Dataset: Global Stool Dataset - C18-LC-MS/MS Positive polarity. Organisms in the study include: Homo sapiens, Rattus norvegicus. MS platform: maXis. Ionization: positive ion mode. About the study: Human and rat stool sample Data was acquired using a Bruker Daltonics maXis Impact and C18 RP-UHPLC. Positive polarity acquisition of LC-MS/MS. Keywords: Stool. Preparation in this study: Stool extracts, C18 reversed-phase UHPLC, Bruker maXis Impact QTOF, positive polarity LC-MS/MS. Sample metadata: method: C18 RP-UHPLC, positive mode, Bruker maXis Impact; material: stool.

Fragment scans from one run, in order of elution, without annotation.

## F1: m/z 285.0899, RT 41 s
154.031 = 100
184.042 = 45
142.031 = 37
180.048 = 28
110.060 = 26
105.068 = 19
203.081 = 18
109.052 = 18
249.086 = 14
222.057 = 10

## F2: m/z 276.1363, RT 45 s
136.075 = 100
132.057 = 48
116.069 = 34
119.048 = 34
184.050 = 33
186.047 = 19
167.021 = 17
139.030 = 16
131.047 = 16
129.103 = 15

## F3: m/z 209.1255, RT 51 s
162.054 = 100
146.060 = 86
128.048 = 66
144.044 = 50
148.039 = 29
163.059 = 22
116.049 = 18
118.064 = 17
147.061 = 14
129.052 = 13

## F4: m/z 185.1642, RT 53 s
118.064 = 100
145.131 = 71
128.106 = 71
115.054 = 53
143.075 = 52
142.063 = 51
146.060 = 49
144.082 = 46
140.055 = 26
113.963 = 21

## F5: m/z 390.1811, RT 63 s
230.138 = 100
309.180 = 70
216.122 = 49
159.091 = 48
150.091 = 35
188.070 = 32
357.202 = 28
243.132 = 28
129.066 = 25
164.107 = 25

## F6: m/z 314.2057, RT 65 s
110.070 = 100
136.076 = 62
314.204 = 47
268.201 = 46
156.076 = 40
95.058 = 35
237.131 = 30
176.108 = 29
269.204 = 22
215.133 = 21

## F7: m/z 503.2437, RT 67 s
287.096 = 100
188.071 = 56
173.054 = 32
269.087 = 30
244.096 = 29
203.100 = 29
196.111 = 26
145.061 = 26
186.122 = 26
146.057 = 24

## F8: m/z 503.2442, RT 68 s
287.097 = 100
173.054 = 77
188.068 = 64
172.067 = 59
145.059 = 55
341.149 = 55
269.086 = 48
174.055 = 48
253.122 = 40
186.123 = 36

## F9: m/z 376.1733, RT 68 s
181.060 = 100
102.054 = 96
217.081 = 94
139.051 = 69
136.040 = 51
141.064 = 47
188.070 = 44
199.073 = 44
172.060 = 42
151.086 = 37

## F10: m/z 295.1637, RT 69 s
120.081 = 100
166.086 = 36
136.062 = 35
121.082 = 18
165.051 = 18
231.112 = 13
149.060 = 12
91.054 = 11
186.091 = 10
167.087 = 10

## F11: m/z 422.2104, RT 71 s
389.167 = 100
126.054 = 54
214.108 = 45
232.119 = 45
242.153 = 44
239.138 = 39
120.081 = 38
196.098 = 36
197.129 = 35
136.073 = 33

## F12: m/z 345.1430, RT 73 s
136.075 = 100
129.102 = 34
327.118 = 32
231.169 = 24
124.075 = 24
162.056 = 24
118.084 = 23
302.123 = 21
169.069 = 20
259.113 = 20
